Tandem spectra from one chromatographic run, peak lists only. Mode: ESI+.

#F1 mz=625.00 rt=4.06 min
Product m/z	RelativeIntensity
84.960	60
114.092	22
133.086	42
194.097	72
201.047	38
279.094	39
321.094	29
336.226	146
337.228	24
377.214	86
391.194	24
459.280	27
481.262	999
481.484	28
482.266	199
483.268	37
495.242	82
497.236	40
507.315	189
508.318	45
619.415	263
620.418	83

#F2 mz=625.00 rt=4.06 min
Product m/z	RelativeIntensity
84.960	96
114.091	35
133.087	47
194.097	80
201.047	64
204.080	28
279.094	69
321.096	33
336.226	260
337.228	44
377.215	82
417.116	38
481.262	999
482.265	205
483.268	33
495.242	110
497.236	43
507.316	363
508.318	82
606.386	33
619.415	382
620.418	132

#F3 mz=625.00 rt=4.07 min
Product m/z	RelativeIntensity
84.960	217
114.092	88
133.087	60
174.092	68
194.098	107
201.047	135
232.170	55
279.094	155
335.194	70
336.226	570
337.228	104
377.215	78
417.117	83
435.220	58
481.262	999
482.266	211
495.241	131
507.316	745
508.320	184
606.383	81
619.415	825
620.418	268

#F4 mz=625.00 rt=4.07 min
Product m/z	RelativeIntensity
84.960	277
97.970	76
114.092	121
120.082	65
174.092	115
194.098	90
201.047	174
232.170	130
279.094	205
335.194	116
336.226	947
337.228	173
417.115	77
481.262	525
482.265	93
495.240	95
507.315	770
508.319	184
606.383	104
618.384	65
619.415	999
620.418	327

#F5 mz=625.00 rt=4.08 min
Product m/z	RelativeIntensity
84.960	200
91.055	44
97.969	51
114.092	104
174.092	102
194.097	47
201.047	128
232.170	130
279.095	163
335.195	78
336.226	999
337.229	194
481.262	138
507.315	355
508.319	78
514.323	49
520.348	65
592.404	44
606.382	73
618.384	66
619.415	645
620.418	208

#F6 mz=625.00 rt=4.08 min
Product m/z	RelativeIntensity
84.960	131
91.055	29
97.969	37
114.092	89
174.091	73
194.097	31
201.047	76
232.170	90
279.094	94
282.207	30
335.193	36
336.226	999
337.228	177
391.195	32
507.315	137
520.345	43
534.364	36
592.403	31
606.384	51
618.383	43
619.414	361
620.417	126

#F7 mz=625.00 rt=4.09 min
Product m/z	RelativeIntensity
84.960	119
91.055	27
97.969	30
114.092	87
120.081	32
174.092	63
201.046	68
232.170	70
279.094	81
336.226	999
337.229	183
391.196	39
407.226	24
507.315	56
514.322	27
520.347	41
534.361	39
565.283	29
606.384	35
618.384	31
619.415	272
620.418	95

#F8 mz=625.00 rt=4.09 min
Product m/z	RelativeIntensity
84.960	143
91.055	37
97.969	35
114.092	85
120.081	32
174.091	52
201.047	107
232.170	62
279.094	122
282.206	28
336.226	999
337.229	174
391.194	48
507.316	30
514.324	41
520.346	36
534.362	49
565.283	46
606.384	39
618.386	35
619.414	255
620.417	85

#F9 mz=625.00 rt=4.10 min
Product m/z	RelativeIntensity
84.960	212
91.054	64
97.969	60
112.112	54
114.092	87
120.081	49
174.092	46
201.047	148
232.171	60
279.094	170
336.226	999
337.230	197
391.195	75
405.174	43
461.275	43
514.322	73
534.363	91
565.284	85
606.383	65
618.386	43
619.414	286
620.416	81

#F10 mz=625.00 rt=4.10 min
Product m/z	RelativeIntensity
84.960	454
91.055	131
97.969	111
112.113	93
114.091	113
120.082	93
194.097	87
201.047	272
279.094	309
282.207	99
297.167	86
336.226	999
337.229	160
391.196	178
405.174	86
475.325	109
514.323	101
534.363	138
565.284	143
606.384	149
619.415	437
620.420	143

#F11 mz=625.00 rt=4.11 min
Product m/z	RelativeIntensity
84.960	677
91.054	194
97.969	182
112.113	185
114.091	166
140.069	140
194.098	218
201.047	482
279.094	529
282.207	143
297.167	146
336.227	779
391.194	326
405.173	147
461.273	155
475.325	390
534.362	206
565.283	288
606.383	390
618.384	185
619.415	999
620.418	309

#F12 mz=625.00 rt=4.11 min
Product m/z	RelativeIntensity
84.960	503
91.055	122
97.969	136
112.113	129
120.082	111
140.069	100
194.097	210
201.047	319
279.094	345
282.208	103
336.226	231
391.195	336
405.174	115
461.273	123
475.326	525
476.328	133
534.363	128
565.283	223
606.384	233
618.384	112
619.415	999
620.418	333

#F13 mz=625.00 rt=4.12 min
Product m/z	RelativeIntensity
84.960	452
91.055	92
97.969	110
112.113	107
114.092	79
120.082	80
140.068	88
194.098	209
201.047	273
279.094	291
336.228	107
391.194	354
405.174	92
453.345	74
461.272	97
475.326	615
476.328	158
534.362	91
565.282	166
606.383	194
619.415	999
620.417	334

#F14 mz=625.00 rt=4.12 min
Product m/z	RelativeIntensity
84.960	485
91.054	112
97.969	144
112.112	139
120.081	99
140.068	101
194.097	220
201.047	350
279.094	376
391.194	470
392.196	96
405.173	93
453.345	115
461.272	118
475.325	911
476.329	226
514.323	117
534.364	124
565.285	259
606.383	238
619.414	999
620.418	371

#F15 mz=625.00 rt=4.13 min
Product m/z	RelativeIntensity
84.960	511
91.055	114
97.969	127
112.113	164
120.082	119
140.069	100
194.097	197
201.047	330
279.093	391
282.208	103
391.194	428
449.200	105
453.345	133
461.273	135
475.326	999
476.330	250
514.321	105
534.363	139
565.283	350
606.384	225
619.415	676
620.417	219

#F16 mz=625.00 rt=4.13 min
Product m/z	RelativeIntensity
84.960	460
97.969	137
112.113	112
120.082	101
194.098	137
201.047	270
270.205	103
279.095	323
282.207	91
293.137	95
391.194	318
453.344	100
461.273	188
475.326	999
476.329	223
514.323	99
534.363	122
565.283	335
566.288	98
606.384	224
619.415	387
620.414	121

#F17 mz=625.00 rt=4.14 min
Product m/z	RelativeIntensity
84.960	395
97.969	112
112.113	93
120.081	83
194.098	81
201.047	229
270.207	112
279.094	256
293.137	82
391.195	172
453.345	109
461.275	214
475.326	999
476.328	255
514.323	78
534.362	75
539.268	98
565.283	340
566.286	78
606.383	201
618.382	75
619.414	156

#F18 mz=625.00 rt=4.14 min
Product m/z	RelativeIntensity
84.960	296
91.054	65
97.969	83
112.112	61
120.080	60
201.047	179
270.207	111
279.094	205
391.194	101
435.332	59
453.343	106
461.274	220
475.325	999
476.329	236
514.322	76
539.267	72
551.281	71
565.284	181
592.404	63
606.385	181
618.385	64
619.409	72

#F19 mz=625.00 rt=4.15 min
Product m/z	RelativeIntensity
84.960	210
91.054	48
97.970	64
114.092	43
120.082	45
201.047	141
270.207	89
279.094	152
303.177	56
391.195	82
435.333	69
453.345	114
461.274	169
475.326	999
476.329	239
514.323	70
539.268	70
551.281	71
565.284	78
592.403	48
606.384	133
618.385	67

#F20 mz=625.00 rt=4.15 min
Product m/z	RelativeIntensity
84.960	232
97.969	69
114.093	51
201.047	143
270.207	110
279.094	174
297.168	53
303.178	60
391.195	98
435.334	69
449.201	59
453.344	116
461.274	153
475.326	999
476.329	260
514.323	78
539.268	78
551.280	70
565.284	52
592.407	57
606.383	137
618.383	89

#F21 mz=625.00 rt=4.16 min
Product m/z	RelativeIntensity
84.960	280
91.055	67
97.968	74
140.070	65
201.048	184
252.198	64
270.207	184
279.094	194
287.057	70
303.179	91
391.195	138
435.222	77
435.333	68
453.344	103
461.274	127
475.326	999
476.329	247
514.323	89
539.268	91
592.405	69
606.385	141
618.386	103

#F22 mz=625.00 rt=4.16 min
Product m/z	RelativeIntensity
84.960	427
91.055	101
97.969	134
201.047	296
252.197	165
270.207	412
279.094	314
287.056	132
303.178	131
391.193	211
435.219	165
449.200	127
451.251	100
453.343	108
461.275	134
475.326	999
476.329	251
514.322	143
525.287	102
539.267	185
606.384	210
618.382	181

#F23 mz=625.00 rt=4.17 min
Product m/z	RelativeIntensity
84.960	714
97.969	204
120.081	161
201.047	550
252.197	357
270.207	922
279.094	592
287.056	218
303.177	225
391.195	262
435.220	311
449.200	208
451.251	201
461.274	156
475.326	999
476.329	213
514.321	208
525.289	437
539.268	428
592.405	177
606.383	296
618.385	259

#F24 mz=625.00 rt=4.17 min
Product m/z	RelativeIntensity
84.960	716
91.055	156
97.969	192
112.112	156
120.081	153
201.047	468
252.196	319
270.207	804
279.094	514
303.177	214
311.182	150
391.193	284
435.221	392
449.199	185
475.326	462
514.323	238
525.288	999
526.292	233
539.268	656
592.404	176
606.383	243
618.386	255

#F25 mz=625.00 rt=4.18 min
Product m/z	RelativeIntensity
84.960	425
97.969	112
120.082	89
201.046	226
252.195	91
270.207	310
279.094	259
303.179	136
311.184	92
377.213	91
391.196	151
435.220	202
449.201	111
475.325	96
514.321	87
525.288	999
526.292	222
539.267	424
592.404	84
606.384	117
618.382	117
620.397	86

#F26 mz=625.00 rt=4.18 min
Product m/z	RelativeIntensity
84.960	249
97.969	69
133.086	67
201.048	185
270.207	102
274.181	59
279.094	190
303.178	94
311.184	73
377.215	113
391.195	121
435.220	119
449.201	93
501.175	55
525.288	999
526.291	223
539.267	259
540.271	63
541.264	61
606.383	63
618.384	71
620.397	62

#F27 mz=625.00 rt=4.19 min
Product m/z	RelativeIntensity
84.960	168
97.969	55
133.088	61
171.107	45
201.047	135
274.181	57
279.095	143
303.179	71
311.182	55
377.214	106
391.194	89
435.220	123
449.199	59
461.274	44
525.289	999
526.292	216
539.268	189
540.272	43
541.265	51
606.385	54
618.385	54
620.401	47

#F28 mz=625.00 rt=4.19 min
Product m/z	RelativeIntensity
84.960	136
97.969	41
133.086	56
171.104	37
201.047	87
274.181	57
279.095	96
303.178	53
311.183	47
377.215	127
391.194	69
435.222	122
449.201	50
461.273	38
525.289	999
526.292	220
527.295	42
539.268	127
541.264	47
606.384	42
618.385	42
620.398	36

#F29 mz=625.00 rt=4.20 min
Product m/z	RelativeIntensity
84.960	126
97.969	37
133.086	52
201.047	77
249.157	39
274.180	64
279.094	91
303.177	50
311.183	58
377.214	156
391.194	81
435.220	144
449.199	41
503.307	37
509.258	35
525.288	999
526.292	236
527.294	45
539.268	123
541.261	45
606.383	35
620.399	40

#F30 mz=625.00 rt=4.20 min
Product m/z	RelativeIntensity
84.960	123
97.969	32
133.086	54
201.047	91
249.158	55
274.181	65
279.095	92
303.179	46
311.184	75
377.215	176
378.217	34
391.194	93
407.227	33
435.220	183
449.200	50
509.255	30
525.288	999
526.292	213
527.294	42
539.267	118
541.262	51
620.400	44

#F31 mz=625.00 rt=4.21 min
Product m/z	RelativeIntensity
84.960	126
97.969	34
133.086	54
201.047	89
249.158	72
274.182	80
279.095	101
303.178	54
311.183	86
377.215	209
378.219	36
391.194	108
407.226	47
435.221	199
436.226	40
449.200	53
525.289	999
526.293	227
527.295	44
539.268	93
541.263	43
620.401	59

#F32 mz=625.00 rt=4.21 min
Product m/z	RelativeIntensity
84.960	112
97.969	31
133.086	52
201.047	70
249.158	66
274.181	104
279.095	80
303.179	47
311.184	89
377.216	209
378.220	37
391.194	103
407.225	55
435.221	165
449.202	52
503.308	35
525.289	999
526.292	231
527.294	46
539.268	81
541.264	45
620.401	54

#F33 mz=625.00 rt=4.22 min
Product m/z	RelativeIntensity
84.960	81
133.086	49
201.047	50
249.158	59
274.181	89
279.095	54
303.177	35
311.183	62
377.215	185
378.219	31
391.194	80
407.226	43
421.240	24
435.220	102
449.199	32
503.306	30
525.288	999
526.292	237
527.294	46
539.267	53
541.262	45
620.399	41

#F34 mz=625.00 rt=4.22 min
Product m/z	RelativeIntensity
84.960	51
89.060	26
133.087	49
201.048	36
249.158	53
274.181	54
279.095	39
311.183	50
377.215	177
378.218	29
391.195	57
407.225	32
421.240	31
435.221	59
503.306	29
525.288	999
525.520	28
526.292	217
527.294	45
539.268	40
541.261	47
620.400	36

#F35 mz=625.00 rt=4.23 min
Product m/z	RelativeIntensity
84.960	45
89.060	24
133.086	49
201.047	31
249.158	51
274.181	34
279.094	34
311.184	49
377.215	200
378.219	32
391.195	63
407.226	29
421.241	32
435.220	49
503.307	32
525.288	999
525.520	30
526.292	223
527.295	46
539.268	48
541.263	50
620.399	47

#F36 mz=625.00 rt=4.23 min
Product m/z	RelativeIntensity
84.960	58
89.060	24
133.086	46
201.047	39
249.157	62
274.180	25
279.094	43
311.183	72
377.215	271
378.219	40
391.194	84
407.225	50
421.241	51
435.219	74
503.306	33
525.288	999
526.292	222
527.293	40
539.267	80
541.262	46
620.399	80
621.401	23

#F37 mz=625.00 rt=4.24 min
Product m/z	RelativeIntensity
84.960	104
133.086	56
201.046	67
249.158	76
279.094	76
311.184	147
377.215	378
378.219	67
391.194	152
407.225	116
413.177	35
421.241	95
435.220	152
449.200	36
503.307	38
525.288	999
526.292	218
527.294	38
539.268	115
541.261	47
620.399	144
621.401	47

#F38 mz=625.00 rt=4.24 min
Product m/z	RelativeIntensity
84.960	215
97.969	63
133.087	76
201.047	132
249.158	108
279.094	151
311.183	336
377.214	634
378.220	107
391.194	345
392.198	65
407.224	255
408.231	67
413.175	65
421.240	211
435.220	305
449.200	78
525.288	999
526.291	209
539.267	150
620.399	300
621.401	86

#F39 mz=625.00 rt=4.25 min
Product m/z	RelativeIntensity
84.960	304
97.970	92
201.047	218
209.109	90
279.094	198
303.177	79
311.183	387
377.215	999
378.218	153
391.194	612
392.197	96
407.225	199
413.176	138
421.241	627
422.244	107
435.220	398
449.199	98
525.288	256
558.348	122
618.382	95
620.399	432
621.402	134

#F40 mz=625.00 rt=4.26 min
Product m/z	RelativeIntensity
84.960	242
97.970	71
149.023	88
201.047	178
279.095	193
311.184	201
335.195	83
377.215	999
378.219	161
391.195	477
392.200	75
407.225	71
413.177	88
421.241	574
422.245	90
435.220	262
449.199	87
525.289	67
558.348	100
618.385	64
620.399	340
621.402	107

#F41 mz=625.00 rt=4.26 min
Product m/z	RelativeIntensity
84.960	193
97.969	56
149.024	117
201.047	131
279.094	141
311.184	106
335.194	80
377.215	999
378.219	166
391.194	340
392.197	62
405.173	53
413.177	77
421.241	366
422.246	63
435.220	201
449.198	81
475.325	55
558.349	78
609.310	70
620.399	356
621.402	99

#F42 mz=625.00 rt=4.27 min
Product m/z	RelativeIntensity
84.960	229
97.969	64
121.030	80
149.024	237
201.048	155
204.981	91
229.137	69
275.140	72
279.093	162
311.184	85
335.195	100
365.122	98
377.215	999
378.218	148
391.194	338
421.240	235
435.220	153
449.201	85
475.328	76
609.311	79
620.400	505
621.403	162

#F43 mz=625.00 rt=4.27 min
Product m/z	RelativeIntensity
84.960	307
97.969	86
121.029	123
149.023	364
201.047	223
204.981	146
229.137	98
275.140	104
279.093	228
311.184	99
335.194	117
365.121	230
377.214	999
378.217	152
391.193	401
405.176	86
421.240	155
435.220	120
449.200	102
609.310	112
620.399	839
621.402	263

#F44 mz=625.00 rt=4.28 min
Product m/z	RelativeIntensity
84.960	297
91.054	82
97.969	83
114.092	86
121.029	137
133.014	80
149.024	430
201.047	236
204.981	173
229.136	94
275.138	87
279.094	248
311.183	109
365.121	390
377.214	791
378.219	130
391.194	455
392.198	81
449.201	92
609.309	115
620.399	999
621.401	311

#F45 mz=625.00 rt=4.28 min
Product m/z	RelativeIntensity
84.960	273
97.969	83
114.092	93
121.029	137
133.014	86
149.024	426
201.047	192
204.982	168
228.174	82
254.212	82
279.095	207
311.184	143
365.121	524
366.126	83
377.215	663
378.220	113
391.194	478
392.197	75
449.199	70
609.308	121
620.399	999
621.403	309

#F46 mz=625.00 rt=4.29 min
Product m/z	RelativeIntensity
84.960	264
97.969	78
114.092	77
121.029	122
133.013	93
149.024	455
201.047	196
204.981	176
254.212	94
279.094	206
311.184	171
365.121	635
366.124	113
377.215	754
378.218	114
391.194	504
392.200	91
508.301	77
558.348	75
609.309	145
620.399	999
621.402	304

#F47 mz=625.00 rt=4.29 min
Product m/z	RelativeIntensity
84.960	232
97.969	83
114.092	86
121.029	183
133.014	113
149.024	611
201.048	218
204.981	243
207.067	82
254.212	94
279.094	229
311.184	218
357.018	78
365.121	757
366.125	125
377.214	936
378.218	170
391.194	444
508.301	92
609.310	198
620.400	999
621.403	320

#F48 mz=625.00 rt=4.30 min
Product m/z	RelativeIntensity
84.960	237
121.029	253
133.014	128
149.024	765
201.047	198
204.981	339
254.211	114
260.201	109
279.094	201
311.184	273
357.019	120
365.121	792
366.125	136
377.215	896
378.219	148
385.972	108
391.194	341
429.050	121
508.299	153
609.309	243
620.400	999
621.402	329

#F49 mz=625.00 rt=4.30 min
Product m/z	RelativeIntensity
65.039	179
77.039	129
84.960	626
93.989	113
97.969	137
121.029	302
133.014	134
149.024	913
201.048	162
204.981	280
260.202	137
279.095	194
311.185	295
365.122	757
366.125	133
377.216	569
391.195	147
429.052	122
508.300	173
609.312	141
620.402	999
621.407	272

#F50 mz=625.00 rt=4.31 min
Product m/z	RelativeIntensity
84.960	165
121.029	157
133.013	80
149.024	498
201.048	156
204.981	202
207.065	69
260.202	114
279.094	159
311.183	272
365.121	558
366.124	96
377.214	213
385.973	66
435.220	88
449.199	63
508.300	195
558.349	97
609.309	80
620.399	999
621.402	335
622.406	66

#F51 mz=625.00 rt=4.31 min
Product m/z	RelativeIntensity
84.960	187
97.969	57
114.091	55
121.029	94
133.014	85
149.024	311
201.047	130
204.981	126
212.144	61
260.201	119
279.094	157
311.184	310
365.121	547
366.126	91
377.214	85
435.220	95
508.300	151
521.333	58
558.348	79
620.399	999
621.403	322
622.405	60

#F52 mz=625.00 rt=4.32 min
Product m/z	RelativeIntensity
84.960	193
133.014	93
149.024	159
201.047	127
204.982	56
212.144	68
260.202	171
279.095	148
285.130	51
311.184	360
312.186	52
365.121	652
366.124	96
435.221	131
449.200	50
475.323	56
508.300	94
558.350	105
583.293	53
620.400	999
621.403	317
622.407	54

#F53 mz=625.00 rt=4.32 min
Product m/z	RelativeIntensity
84.960	203
97.969	60
114.092	60
133.014	107
149.024	95
201.047	152
212.144	65
260.201	274
279.095	153
285.130	61
311.184	420
312.187	68
365.122	959
366.125	146
435.221	160
475.326	87
508.302	73
558.349	118
583.295	56
620.400	999
621.403	327
622.407	59

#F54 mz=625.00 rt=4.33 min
Product m/z	RelativeIntensity
84.960	149
97.969	41
114.091	39
133.014	85
149.024	43
201.047	105
260.201	216
261.205	39
279.094	108
285.130	40
311.183	270
312.188	39
365.121	999
366.125	164
435.220	109
475.326	65
508.299	39
558.348	73
583.294	46
620.400	644
621.403	213
622.406	44

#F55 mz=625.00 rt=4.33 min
Product m/z	RelativeIntensity
84.960	117
97.968	34
112.113	29
114.092	34
133.014	62
149.024	29
201.047	85
260.201	149
279.094	93
311.183	184
312.186	32
365.121	999
366.125	168
435.221	78
475.327	44
508.300	37
558.347	47
569.314	84
583.294	55
620.400	506
621.403	158
622.403	30

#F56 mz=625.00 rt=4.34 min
Product m/z	RelativeIntensity
84.960	116
97.969	34
112.112	34
133.014	67
149.024	32
201.047	83
260.201	92
279.095	82
311.184	194
312.187	31
365.121	999
366.125	154
435.220	61
508.299	47
521.332	30
558.350	35
569.314	190
570.318	48
583.294	78
620.399	502
621.403	161
622.404	30

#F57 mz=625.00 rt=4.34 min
Product m/z	RelativeIntensity
84.960	157
97.970	46
133.015	94
149.023	48
184.134	48
201.047	121
204.982	59
260.202	72
279.095	152
311.184	328
312.187	49
351.180	49
365.121	999
366.125	156
435.221	73
508.300	109
558.349	46
569.315	475
570.318	122
583.294	136
620.400	672
621.403	228

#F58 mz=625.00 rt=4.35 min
Product m/z	RelativeIntensity
84.960	230
133.014	126
149.025	75
166.123	105
184.134	201
201.047	146
204.981	107
253.142	71
279.094	157
284.222	83
311.183	603
312.187	95
351.180	76
365.121	767
366.124	123
435.221	90
508.299	204
569.314	999
570.318	273
583.294	191
620.399	919
621.403	308

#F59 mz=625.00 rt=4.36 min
Product m/z	RelativeIntensity
84.960	169
133.014	86
133.086	63
149.024	66
166.123	200
184.133	425
201.047	126
202.145	77
204.981	90
253.142	73
256.170	77
279.095	136
284.222	202
311.183	609
312.187	90
365.121	292
508.299	163
569.314	999
570.318	268
583.294	138
620.399	694
621.402	219

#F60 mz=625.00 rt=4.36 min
Product m/z	RelativeIntensity
84.960	163
166.123	382
184.134	819
185.136	87
198.128	76
199.135	84
201.047	116
202.144	140
204.981	84
256.170	110
279.096	139
284.223	395
285.227	70
311.183	560
312.187	90
365.122	97
508.300	130
569.315	999
570.319	251
583.293	121
620.400	592
621.402	194

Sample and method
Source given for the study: cover crops
Study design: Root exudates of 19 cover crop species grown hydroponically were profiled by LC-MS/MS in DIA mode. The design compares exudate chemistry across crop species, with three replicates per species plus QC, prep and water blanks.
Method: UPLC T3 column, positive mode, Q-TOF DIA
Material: root exudate
Setting: hydroponic
Title: CoverCrop RootExudates LCMS/MS DIA
